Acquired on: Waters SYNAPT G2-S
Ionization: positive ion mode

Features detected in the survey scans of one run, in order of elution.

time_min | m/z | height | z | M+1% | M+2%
8.56 | 239.124 | 2.3e2 | - | - | -
8.56 | 192.140 | 2.1e2 | - | - | -
8.60 | 114.961 | 3.6e2 | - | - | -
8.60 | 170.090 | 3.3e2 | - | - | -
8.60 | 274.169 | 3.2e2 | - | - | -
8.60 | 77.031 | 2.5e2 | - | - | -
8.60 | 163.034 | 2.3e2 | - | - | -
8.63 | 172.988 | 5.0e2 | - | - | -
8.63 | 197.126 | 3.4e2 | - | - | -
8.63 | 269.132 | 2.8e2 | - | - | -
8.63 | 116.969 | 2.8e2 | - | - | -
8.63 | 247.890 | 1.9e2 | - | - | -
8.65 | 124.080 | 3.5e2 | - | - | -
8.65 | 184.879 | 3.5e2 | - | - | -
8.65 | 179.083 | 2.3e2 | - | - | -
8.65 | 195.905 | 1.8e2 | - | - | -
8.65 | 122.091 | 1.5e2 | - | - | -
8.67 | 236.163 | 4.0e2 | - | - | -
8.67 | 312.326 | 3.6e2 | - | - | -
8.67 | 268.909 | 2.6e2 | - | - | -
8.67 | 265.141 | 2.4e2 | - | - | -
8.67 | 149.018 | 1.7e2 | - | - | -
8.69 | 174.144 | 4.8e2 | - | - | -
8.69 | 251.124 | 3.0e2 | - | - | -
8.72 | 182.186 | 5.2e2 | - | - | -
8.72 | 91.047 | 4.2e2 | - | - | -
8.72 | 117.952 | 2.2e2 | - | - | -
8.74 | 109.014 | 3.2e2 | - | - | -
8.74 | 92.960 | 2.2e2 | - | - | -
8.81 | 429.247 | 3.6e2 | - | - | -
8.81 | 101.053 | 3.4e2 | - | - | -
8.81 | 118.080 | 2.7e2 | - | - | -
8.81 | 161.054 | 2.3e2 | - | - | -
8.81 | 121.040 | 2.3e2 | - | - | -
8.84 | 191.101 | 5.4e2 | - | - | -
8.84 | 87.997 | 2.6e2 | - | - | -
8.84 | 158.957 | 1.8e2 | - | - | -
8.84 | 223.094 | 1.6e2 | - | - | -
8.84 | 144.074 | 1.5e2 | - | - | -
8.87 | 194.113 | 5.2e2 | - | - | -
8.87 | 130.960 | 4.9e2 | - | - | -
8.87 | 151.051 | 4.9e2 | - | - | -
8.87 | 139.033 | 4.4e2 | - | - | -
8.87 | 179.085 | 4.2e2 | - | - | -
8.87 | 165.985 | 2.2e2 | - | - | -
8.89 | 227.122 | 2.9e2 | - | - | -
8.89 | 217.953 | 2.7e2 | - | - | -
8.89 | 191.936 | 2.4e2 | - | - | -
8.91 | 201.108 | 4.7e2 | - | - | -
8.91 | 149.090 | 2.8e2 | - | - | -
8.91 | 241.880 | 2.6e2 | - | - | -
8.91 | 268.020 | 2.5e2 | - | - | -
8.91 | 233.112 | 1.9e2 | - | - | -
8.93 | 183.108 | 4.7e2 | - | - | -
8.93 | 149.017 | 2.3e2 | - | - | -
8.93 | 159.111 | 2.0e2 | - | - | -
8.95 | 138.981 | 3.7e2 | - | - | -
8.95 | 167.101 | 2.6e2 | - | - | -
8.95 | 219.098 | 2.5e2 | - | - | -
8.95 | 208.941 | 2.4e2 | - | - | -
8.95 | 179.065 | 1.9e2 | - | - | -
8.98 | 89.933 | 4.6e2 | - | - | -
8.98 | 119.079 | 3.5e2 | - | - | -
8.98 | 133.095 | 3.1e2 | - | - | -
8.98 | 137.959 | 2.9e2 | - | - | -
8.98 | 105.063 | 2.4e2 | - | - | -
8.98 | 147.110 | 2.3e2 | - | - | -
8.98 | 161.006 | 2.0e2 | - | - | -
9.02 | 126.965 | 4.5e2 | - | - | -
9.02 | 97.985 | 3.3e2 | - | - | -
9.02 | 90.500 | 2.5e2 | - | - | -
9.02 | 225.909 | 2.2e2 | - | - | -
9.02 | 114.085 | 1.8e2 | - | - | -
9.02 | 170.091 | 1.6e2 | - | - | -
9.04 | 329.137 | 4.3e2 | - | - | -
9.04 | 175.069 | 2.8e2 | - | - | -
9.04 | 102.948 | 2.7e2 | - | - | -
9.04 | 174.123 | 2.6e2 | - | - | -
9.05 | 198.181 | 3.9e2 | - | - | -
9.05 | 263.124 | 2.5e2 | - | - | -
9.05 | 173.128 | 1.9e2 | - | - | -
9.07 | 180.169 | 5.4e2 | - | - | -
9.07 | 471.231 | 4.1e2 | - | - | -
9.07 | 195.907 | 3.3e2 | - | - | -
9.08 | 99.962 | 4.1e2 | - | - | -
9.08 | 158.091 | 1.6e2 | - | - | -
9.08 | 333.209 | 1.4e2 | - | - | -
9.09 | 111.961 | 3.8e2 | - | - | -
9.09 | 204.134 | 2.8e2 | - | - | -
9.09 | 100.503 | 2.6e2 | - | - | -
9.11 | 117.953 | 3.5e2 | - | - | -
9.11 | 285.242 | 3.1e2 | - | - | -
9.11 | 350.259 | 2.7e2 | - | - | -
9.11 | 219.133 | 2.7e2 | - | - | -
9.12 | 329.194 | 4.3e2 | - | - | -
9.12 | 140.062 | 3.1e2 | - | - | -
9.12 | 151.915 | 2.1e2 | - | - | -
9.12 | 181.928 | 1.7e2 | - | - | -
9.14 | 94.959 | 3.7e2 | - | - | -
9.14 | 143.974 | 3.5e2 | - | - | -
